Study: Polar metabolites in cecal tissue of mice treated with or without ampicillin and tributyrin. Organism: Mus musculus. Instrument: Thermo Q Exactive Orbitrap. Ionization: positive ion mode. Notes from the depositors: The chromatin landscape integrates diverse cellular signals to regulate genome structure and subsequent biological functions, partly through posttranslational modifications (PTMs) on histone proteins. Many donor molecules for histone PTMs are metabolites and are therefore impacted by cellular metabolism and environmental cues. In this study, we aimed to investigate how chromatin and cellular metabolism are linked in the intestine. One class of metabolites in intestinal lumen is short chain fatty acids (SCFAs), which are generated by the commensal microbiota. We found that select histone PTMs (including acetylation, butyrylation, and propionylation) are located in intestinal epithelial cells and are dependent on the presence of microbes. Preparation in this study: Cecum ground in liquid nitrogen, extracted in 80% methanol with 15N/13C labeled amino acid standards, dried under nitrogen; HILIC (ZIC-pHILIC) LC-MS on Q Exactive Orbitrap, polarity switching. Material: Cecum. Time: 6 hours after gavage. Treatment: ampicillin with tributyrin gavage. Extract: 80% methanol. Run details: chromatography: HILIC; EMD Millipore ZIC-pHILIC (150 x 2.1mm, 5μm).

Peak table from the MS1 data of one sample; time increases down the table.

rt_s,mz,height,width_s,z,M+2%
981,373.244,6.1e5,21,1,-
981,216.147,2.4e5,13,2,-
981,124.039,2.3e5,359,-,-
981,365.105,1.6e5,15,-,-
981,115.063,1.4e5,49,-,-
981,381.080,1.0e5,17,-,-
981,113.034,9.7e4,705,-,-
981,186.124,7.7e4,23,-,-
981,504.193,3.6e5,23,1,5
981,617.169,1.0e5,21,1,11
981,469.106,7.6e4,14,1,-
981,631.094,5.1e4,12,1,-
981,484.143,5.1e4,12,1,-
983,283.045,4.6e5,16,-,-
983,319.161,1.6e5,18,-,-
983,220.004,6.5e4,19,-,-
983,291.130,6.3e4,16,-,-
983,424.064,5.8e4,10,-,-
983,705.185,6.4e5,17,1,12
983,484.277,2.7e5,17,1,5
983,808.248,1.1e5,17,-,-
983,569.056,7.0e4,21,1,-
985,305.027,9.4e4,16,-,-
987,542.149,1.9e5,16,1,-
987,591.147,1.2e5,16,1,6
988,179.982,1.8e5,18,-,-
988,221.077,1.1e5,23,-,-
988,288.075,1.0e5,16,-,-
988,277.095,8.9e4,21,-,-
988,205.035,7.8e4,16,-,-
988,315.158,7.2e4,29,-,-
988,157.080,7.1e4,25,-,-
989,526.175,2.1e5,16,1,4
990,234.077,6.9e5,21,1,4
990,164.008,4.2e5,21,-,-
990,338.076,4.0e5,25,-,-
990,146.980,1.9e5,148,-,-
990,399.144,1.6e5,21,1,-
990,304.161,1.6e5,12,-,-
990,72.984,1.4e5,16,-,-
